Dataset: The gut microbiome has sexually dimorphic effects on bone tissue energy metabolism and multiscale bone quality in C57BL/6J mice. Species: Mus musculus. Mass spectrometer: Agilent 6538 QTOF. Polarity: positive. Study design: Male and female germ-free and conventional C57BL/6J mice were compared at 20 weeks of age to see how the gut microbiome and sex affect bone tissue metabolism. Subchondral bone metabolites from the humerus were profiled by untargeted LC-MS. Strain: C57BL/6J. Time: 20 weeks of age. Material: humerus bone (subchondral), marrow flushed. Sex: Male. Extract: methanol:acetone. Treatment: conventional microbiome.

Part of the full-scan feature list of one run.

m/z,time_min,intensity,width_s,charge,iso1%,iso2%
234.891,3.96,6.9e3,16,-,-,-
258.896,3.96,4.1e3,8,-,-,-
616.355,4.03,6.6e3,10,-,-,-
261.128,4.05,3.5e3,14,-,-,-
104.396,4.07,7.0e3,10,-,-,-
311.898,4.07,6.1e3,26,-,-,-
130.155,4.07,4.1e3,42,-,-,-
406.881,4.10,5.8e3,14,-,-,-
416.910,4.10,4.7e3,8,-,-,-
539.900,4.10,4.5e3,7,-,-,-
350.920,4.10,4.3e3,7,-,-,-
553.881,4.10,4.3e3,5,-,-,-
116.106,4.12,4.9e3,19,-,-,-
122.160,4.12,3.6e3,5,-,-,-
364.901,4.14,4.3e3,7,-,-,-
295.930,4.16,5.0e3,22,-,-,-
135.102,4.21,3.9e3,23,-,-,-
332.179,4.21,3.8e3,10,-,-,-
232.891,4.23,7.0e3,20,-,-,-
638.367,4.23,4.5e3,8,2,86,-
134.028,4.23,4.0e3,11,-,-,-
226.948,4.25,7.1e3,25,-,-,-
288.174,4.25,4.8e3,8,-,-,-
176.141,4.25,4.6e3,27,-,-,-
646.352,4.25,3.6e3,8,-,-,-
104.580,4.25,3.3e3,14,-,-,-
327.877,4.28,4.8e3,27,-,-,-
216.918,4.28,3.6e3,10,-,-,-
104.958,4.28,3.5e3,20,-,-,-
447.872,4.28,2.7e3,10,-,-,-
151.126,4.30,3.3e3,10,-,-,-
390.912,4.32,4.7e3,12,-,-,-
170.037,4.32,3.2e3,10,-,-,-
495.920,4.34,4.1e3,11,-,-,-
253.945,4.37,4.4e3,25,-,-,-
237.971,4.37,3.6e3,15,-,-,-
416.910,4.39,5.6e3,12,-,-,-
364.901,4.39,4.8e3,12,-,-,-
654.379,4.39,4.4e3,10,-,-,-
525.891,4.39,3.1e3,11,-,-,-
457.900,4.39,2.9e3,18,-,-,-
531.833,4.44,3.8e3,12,-,-,-
104.552,4.44,3.3e3,12,-,-,-
350.920,4.44,3.3e3,8,-,-,-
389.916,4.44,2.7e3,10,-,-,-
106.948,4.46,5.8e3,20,-,-,-
176.141,4.46,3.9e3,12,-,-,-
489.852,4.46,2.9e3,5,-,-,-
107.070,4.48,6.1e3,52,-,-,-
269.917,4.48,5.4e3,19,-,-,-
473.874,4.48,4.3e3,8,-,-,-
668.367,4.48,4.2e3,8,-,-,-
248.866,4.50,6.0e3,22,-,-,-
164.139,4.50,3.9e3,26,-,-,-
541.866,4.50,3.9e3,14,-,-,-
190.908,4.53,7.1e3,8,-,-,-
264.839,4.53,5.9e3,10,-,-,-
462.855,4.53,5.9e3,8,-,-,-
122.160,4.53,5.5e3,7,-,-,-
353.877,4.53,5.3e3,12,-,-,-
478.830,4.53,4.7e3,7,-,-,-
394.869,4.53,4.7e3,8,-,-,-
124.920,4.55,5.6e3,8,-,-,-
343.983,4.59,6.8e3,5,-,-,-
327.984,4.59,6.1e3,10,-,-,-
684.376,4.59,5.4e3,8,-,-,-
413.070,4.62,6.5e3,8,-,-,-
339.003,4.62,5.5e3,14,-,-,-
392.688,4.64,6.5e3,8,-,-,-
194.010,4.66,6.6e3,11,-,-,-
339.009,4.66,5.0e3,12,-,-,-
162.047,4.69,5.4e3,5,-,-,-
257.990,4.69,5.1e3,7,-,-,-
178.020,4.69,4.6e3,5,-,-,-
116.102,4.71,5.1e3,22,-,-,-
480.247,4.73,4.7e3,8,-,-,-
706.395,4.78,6.3e3,7,-,-,-
230.155,4.78,4.7e3,5,-,-,-
146.056,4.80,6.8e3,15,-,-,-
724.516,4.80,6.6e3,5,-,-,-
115.048,4.80,6.1e3,11,-,-,-
114.088,4.80,5.4e3,34,-,-,-
231.164,4.80,5.1e3,8,-,-,-
750.535,4.80,4.8e3,8,-,-,-
144.079,4.82,4.7e3,10,-,-,-
240.241,4.84,5.6e3,19,-,-,-
241.147,4.84,5.4e3,18,-,-,-
812.513,4.84,5.2e3,11,-,-,-
288.068,4.87,5.7e3,12,-,-,-
453.164,4.89,6.8e3,34,-,-,-
347.287,4.91,6.8e3,7,-,-,-
126.124,4.91,5.5e3,14,-,-,-
201.928,4.91,4.9e3,8,-,-,-
226.152,4.91,4.1e3,46,-,-,-
172.130,4.94,6.5e3,7,-,-,-
153.086,4.94,6.2e3,7,-,-,-
214.222,4.94,5.0e3,11,-,-,-
728.406,4.94,4.3e3,7,-,-,-
114.891,4.96,6.8e3,22,-,-,-
360.998,4.96,6.0e3,10,-,-,-
307.254,4.96,5.9e3,5,-,-,-
720.421,4.96,5.1e3,7,-,-,-
271.960,4.96,4.5e3,10,-,-,-
405.017,4.96,3.4e3,5,-,-,-
130.084,4.98,6.3e3,10,-,-,-
245.950,4.98,4.1e3,5,-,-,-
355.043,5.00,5.9e3,10,-,-,-
195.972,5.03,4.8e3,8,-,-,-
144.045,5.03,4.1e3,10,-,-,-
124.361,5.03,3.4e3,8,-,-,-
371.011,5.03,3.2e3,7,-,-,-
120.063,5.05,6.6e3,14,-,-,-
106.062,5.07,2.5e3,11,-,-,-
242.039,5.07,2.3e3,8,-,-,-
130.155,5.09,3.5e3,29,-,-,-
201.932,5.09,2.6e3,5,-,-,-
460.262,5.09,2.4e3,18,-,-,-
124.598,5.09,1.6e3,10,-,-,-
406.123,5.12,3.1e3,14,-,-,-
171.182,5.12,2.2e3,10,-,-,-
742.430,5.14,4.0e3,10,-,-,-
856.534,5.14,3.4e3,7,-,-,-
266.068,5.14,2.3e3,12,-,-,-
305.154,5.16,2.9e3,18,-,-,-
768.535,5.16,2.8e3,12,-,-,-
310.052,5.18,5.2e3,29,-,-,-
371.320,5.18,3.0e3,8,-,-,-
580.256,5.18,2.5e3,7,-,-,-
332.034,5.21,4.8e3,29,-,-,-
240.235,5.23,4.0e3,14,-,-,-
365.273,5.23,3.1e3,7,-,-,-
381.243,5.23,3.0e3,11,-,-,-
141.933,5.23,2.4e3,19,-,-,-
299.121,5.25,4.3e3,23,-,-,-
858.520,5.25,4.3e3,10,1,54,-
808.503,5.25,3.2e3,19,-,-,-
834.519,5.25,3.1e3,10,-,-,-
124.516,5.25,1.8e3,11,-,-,-
166.128,5.28,7.2e3,94,-,-,-
309.030,5.28,3.9e3,8,-,-,-
366.990,5.28,3.6e3,5,-,-,-
397.250,5.28,3.0e3,8,-,-,-
207.962,5.30,6.0e3,11,-,-,-
812.533,5.30,5.4e3,19,1,50,-
289.900,5.30,3.9e3,11,-,-,-
287.902,5.30,3.4e3,8,-,-,-
269.117,5.30,2.1e3,7,-,-,-
102.951,5.32,4.5e3,29,-,-,-
124.210,5.32,4.2e3,8,-,-,-
209.958,5.32,2.4e3,8,-,-,-
198.125,5.32,2.2e3,11,-,-,-
296.044,5.34,3.8e3,16,-,-,-
814.546,5.34,2.2e3,15,-,-,-
893.463,5.37,5.3e3,8,1,62,-
447.761,5.37,3.5e3,7,-,-,-
872.532,5.37,2.5e3,7,-,-,-
788.534,5.39,4.1e3,23,1,45,-
260.948,5.41,4.0e3,19,-,-,-
124.295,5.41,3.1e3,10,-,-,-
137.922,5.43,4.8e3,19,-,-,-
113.935,5.43,3.0e3,19,-,-,-
159.003,5.43,3.0e3,11,-,-,-
124.334,5.43,2.8e3,11,-,-,-
169.055,5.43,2.4e3,11,-,-,-
305.154,5.43,2.0e3,11,-,-,-
359.084,5.43,1.6e3,7,-,-,-
177.019,5.46,6.1e3,30,-,-,-
320.905,5.46,2.8e3,10,-,-,-
318.908,5.46,2.6e3,8,-,-,-
124.388,5.46,2.3e3,10,-,-,-
169.168,5.46,2.2e3,11,-,-,-
166.079,5.48,3.5e3,11,-,-,-
111.940,5.50,5.2e3,48,-,-,-
137.917,5.50,4.5e3,22,-,-,-
122.903,5.53,6.4e3,60,-,-,-
128.960,5.53,2.6e3,11,-,-,-
466.326,5.55,6.2e3,12,-,-,-
460.270,5.57,4.7e3,14,-,-,-
112.050,5.57,2.8e3,14,-,-,-
357.241,5.57,2.3e3,10,-,-,-
483.790,5.59,3.9e3,8,-,-,-
937.487,5.59,3.4e3,5,-,-,-
124.253,5.59,3.1e3,12,-,-,-
141.933,5.59,2.2e3,26,-,-,-
570.247,5.62,7.1e3,12,1,39,-
385.267,5.62,5.4e3,14,-,-,-
469.772,5.62,4.7e3,8,-,-,-
524.265,5.64,6.5e3,12,-,-,-
240.095,5.66,3.7e3,11,-,-,-
124.287,5.66,2.9e3,15,-,-,-
341.299,5.66,2.4e3,8,-,-,-
546.246,5.66,1.7e3,5,-,-,-
500.267,5.71,4.0e3,11,-,-,-
124.408,5.71,2.1e3,18,-,-,-
476.269,5.73,5.7e3,12,-,-,-
123.154,5.73,2.4e3,16,-,-,-
101.114,5.73,1.9e3,8,-,-,-
124.524,5.73,1.6e3,12,-,-,-
197.974,5.78,4.7e3,7,-,-,-
107.965,5.78,3.3e3,18,-,-,-
114.891,5.78,2.5e3,15,-,-,-
124.901,5.78,2.0e3,10,-,-,-
217.103,5.80,2.4e3,19,-,-,-
124.423,5.80,2.2e3,15,-,-,-
310.016,5.82,4.7e3,14,-,-,-
211.993,5.82,3.9e3,8,-,-,-
256.818,5.82,3.7e3,14,-,-,-
651.526,5.82,3.2e3,10,-,-,-
124.330,5.82,2.6e3,10,-,-,-
124.384,5.82,2.4e3,10,-,-,-
505.797,5.84,5.9e3,8,-,-,-
491.786,5.84,5.1e3,8,2,75,-
887.551,5.84,4.4e3,14,1,67,-
965.538,5.84,4.0e3,5,-,-,-
933.535,5.84,3.7e3,11,1,54,-
254.821,5.84,2.7e3,11,-,-,-
931.517,5.87,3.9e3,11,-,-,-
124.260,5.87,3.6e3,5,-,-,-
266.051,5.87,3.6e3,10,-,-,-
124.446,5.87,2.2e3,15,-,-,-
141.134,5.87,2.1e3,16,-,-,-
471.122,5.91,6.5e3,10,-,-,-
288.032,5.91,3.2e3,15,-,-,-
876.537,5.91,3.0e3,5,-,-,-
174.143,5.91,2.9e3,16,-,-,-
206.020,5.91,2.6e3,12,-,-,-
502.323,5.98,5.4e3,14,-,-,-
385.165,6.00,7.0e3,8,-,-,-
913.517,6.00,5.3e3,7,-,-,-
431.746,6.02,7.2e3,7,-,-,-
898.461,6.02,6.3e3,10,-,-,-
430.742,6.02,5.7e3,7,-,-,-
383.161,6.02,4.8e3,5,-,-,-
124.229,6.02,4.4e3,54,-,-,-
944.457,6.02,4.2e3,5,-,-,-
124.253,6.05,4.1e3,10,-,-,-
124.295,6.05,3.9e3,22,-,-,-
862.498,6.07,5.3e3,7,-,-,-
124.237,6.09,4.0e3,14,-,-,-
407.744,6.12,5.8e3,8,-,-,-
504.336,6.12,5.2e3,7,-,-,-
772.609,6.12,4.9e3,5,-,-,-
840.509,6.14,5.2e3,5,-,-,-
337.161,6.14,5.1e3,7,-,-,-
192.155,6.16,5.7e3,38,-,-,-
124.260,6.16,4.4e3,30,-,-,-
718.565,6.16,4.3e3,5,-,-,-
191.038,6.16,4.2e3,22,-,-,-
720.580,6.21,6.3e3,5,-,-,-
126.089,6.21,4.3e3,44,-,-,-
728.509,6.21,3.6e3,7,-,-,-
159.073,6.23,6.0e3,42,-,-,-
125.134,6.23,3.0e3,41,-,-,-
124.450,6.23,2.3e3,18,-,-,-
148.110,6.25,4.8e3,56,-,-,-
124.311,6.25,3.9e3,10,-,-,-
120.078,6.25,3.3e3,45,-,-,-
169.983,6.25,1.8e3,23,-,-,-
546.279,6.27,6.7e3,8,-,-,-
570.272,6.27,5.8e3,18,1,45,-
174.143,6.27,5.0e3,23,-,-,-
124.338,6.27,3.1e3,20,-,-,-
113.068,6.30,5.9e3,48,-,-,-
535.811,6.30,5.4e3,5,-,-,-
138.150,6.30,2.2e3,34,-,-,-
125.154,6.30,1.6e3,12,-,-,-
132.075,6.32,3.0e3,38,-,-,-
592.256,6.32,2.0e3,11,-,-,-
450.282,6.32,1.9e3,14,-,-,-
427.292,6.34,3.7e3,5,-,-,-
853.574,6.34,3.6e3,5,-,-,-
548.288,6.37,2.5e3,20,-,-,-
141.953,6.37,2.1e3,10,-,-,-
128.140,6.39,1.6e3,8,-,-,-
526.306,6.41,7.1e3,25,-,-,-
182.958,6.41,2.3e3,19,-,-,-
139.121,6.43,5.5e3,11,-,-,-
124.349,6.43,2.4e3,10,-,-,-
166.133,6.46,4.6e3,11,-,-,-
103.127,6.46,1.8e3,16,-,-,-
643.279,6.46,1.8e3,12,-,-,-
230.092,6.48,3.0e3,26,-,-,-
137.917,6.48,2.9e3,25,-,-,-
568.289,6.50,4.3e3,8,-,-,-
557.825,6.50,4.2e3,7,2,92,-
141.933,6.50,3.3e3,42,-,-,-
127.028,6.50,3.0e3,27,-,-,-
138.965,6.50,2.1e3,25,-,-,-
124.485,6.50,1.7e3,10,-,-,-
149.021,6.52,4.6e3,20,-,-,-
146.014,6.52,3.5e3,11,-,-,-
186.100,6.52,2.9e3,33,-,-,-
131.959,6.52,2.6e3,20,-,-,-
124.330,6.52,2.4e3,15,-,-,-
102.088,6.52,2.0e3,29,-,-,-
139.984,6.55,2.2e3,19,-,-,-
279.927,6.55,2.1e3,15,-,-,-
166.047,6.57,2.7e3,18,-,-,-
129.929,6.57,1.9e3,8,-,-,-
813.673,6.59,3.7e3,7,-,-,-
102.053,6.62,5.6e3,35,-,-,-
120.964,6.62,3.3e3,23,-,-,-
188.031,6.62,2.1e3,15,-,-,-
623.308,6.64,1.9e3,14,-,-,-
114.088,6.66,2.2e3,10,-,-,-
139.121,6.68,5.2e3,10,-,-,-
217.103,6.68,4.7e3,49,-,-,-
198.121,6.68,3.7e3,19,-,-,-
124.253,6.68,2.6e3,11,-,-,-
380.117,6.68,2.4e3,5,-,-,-
333.995,6.68,2.3e3,16,-,-,-
117.957,6.68,2.1e3,25,-,-,-
725.546,6.71,6.6e3,7,-,-,-
203.145,6.71,5.0e3,25,-,-,-
242.126,6.71,4.4e3,11,-,-,-
286.117,6.71,4.4e3,11,-,-,-
705.573,6.71,2.6e3,7,-,-,-
125.014,6.71,2.0e3,8,-,-,-
124.431,6.71,1.5e3,8,-,-,-
183.057,6.73,4.9e3,11,-,-,-
579.838,6.73,4.4e3,8,-,-,-
331.996,6.73,3.5e3,19,-,-,-
220.064,6.73,2.1e3,12,-,-,-
358.136,6.73,2.0e3,8,-,-,-
149.935,6.73,1.8e3,14,-,-,-
300.054,6.73,1.7e3,12,-,-,-
594.365,6.75,3.0e3,7,-,-,-
113.935,6.77,5.1e3,86,-,-,-
132.928,6.77,2.2e3,26,-,-,-
129.933,6.80,2.4e3,18,-,-,-
256.066,6.80,2.0e3,18,-,-,-
126.997,6.82,2.0e3,19,-,-,-
125.964,6.82,2.0e3,30,-,-,-
602.336,6.84,2.0e3,5,-,-,-
101.114,6.84,2.0e3,7,-,-,-
123.007,6.84,1.6e3,10,-,-,-
110.005,6.86,4.1e3,69,-,-,-
128.960,6.89,5.2e3,110,-,-,-
302.620,6.91,6.1e3,7,-,-,-
312.630,6.91,5.1e3,5,-,-,-
622.249,6.93,6.3e3,5,-,-,-
658.228,6.93,5.6e3,5,-,-,-
601.850,6.93,4.7e3,5,-,-,-
383.161,6.93,4.4e3,7,-,-,-
648.273,6.93,4.2e3,7,-,-,-
660.228,6.93,3.9e3,8,-,-,-
675.290,6.93,2.9e3,5,-,-,-
281.658,6.98,7.1e3,7,-,-,-
280.649,7.00,5.8e3,7,-,-,-
560.300,7.00,4.6e3,7,-,-,-
237.987,7.02,7.0e3,12,-,-,-
316.021,7.02,5.9e3,10,-,-,-
313.029,7.02,4.3e3,10,-,-,-
280.073,7.02,3.6e3,10,-,-,-
603.292,7.05,5.7e3,5,-,-,-
478.320,7.05,5.0e3,8,-,-,-
459.241,7.05,4.8e3,7,-,-,-
597.268,7.05,4.1e3,5,-,-,-
116.069,7.07,3.9e3,69,-,-,-
124.175,7.07,2.6e3,114,-,-,-
482.314,7.09,5.8e3,10,-,-,-
139.121,7.09,3.8e3,22,-,-,-
273.661,7.11,6.5e3,5,-,-,-
623.864,7.11,4.9e3,5,-,-,-
226.152,7.11,2.4e3,12,-,-,-
147.087,7.14,6.4e3,292,-,-,-
236.076,7.14,5.8e3,25,-,-,-
146.064,7.14,5.4e3,31,-,-,-
117.957,7.18,2.8e3,14,-,-,-
132.075,7.18,2.5e3,7,-,-,-
149.935,7.21,2.8e3,25,-,-,-
116.947,7.23,2.6e3,16,-,-,-
102.088,7.23,1.9e3,19,-,-,-
221.102,7.25,2.3e3,23,-,-,-
220.854,7.27,3.4e3,18,-,-,-
162.123,7.30,3.1e3,101,-,-,-
102.053,7.30,1.8e3,14,-,-,-
439.900,7.32,4.7e3,5,-,-,-
125.984,7.32,4.0e3,90,-,-,-
166.133,7.32,3.2e3,19,-,-,-
292.869,7.32,1.9e3,7,-,-,-
127.971,7.32,1.5e3,12,-,-,-
124.222,7.34,1.8e3,14,-,-,-
220.860,7.36,4.2e3,15,-,-,-
104.954,7.36,2.9e3,60,-,-,-
124.264,7.36,1.8e3,14,-,-,-
114.955,7.39,6.6e3,183,-,-,-
120.964,7.39,6.1e3,40,-,-,-
288.918,7.39,2.2e3,40,-,-,-
132.928,7.39,2.2e3,31,-,-,-
123.054,7.39,2.1e3,16,-,-,-
115.960,7.41,5.8e3,49,-,-,-
206.885,7.41,2.1e3,5,-,-,-
126.089,7.41,1.6e3,11,-,-,-
141.953,7.46,6.6e3,169,-,-,-
113.939,7.48,4.7e3,16,-,-,-
217.097,7.48,4.4e3,26,-,-,-
178.884,7.48,3.7e3,23,-,-,-
133.964,7.48,3.0e3,49,-,-,-
182.958,7.48,2.1e3,12,-,-,-
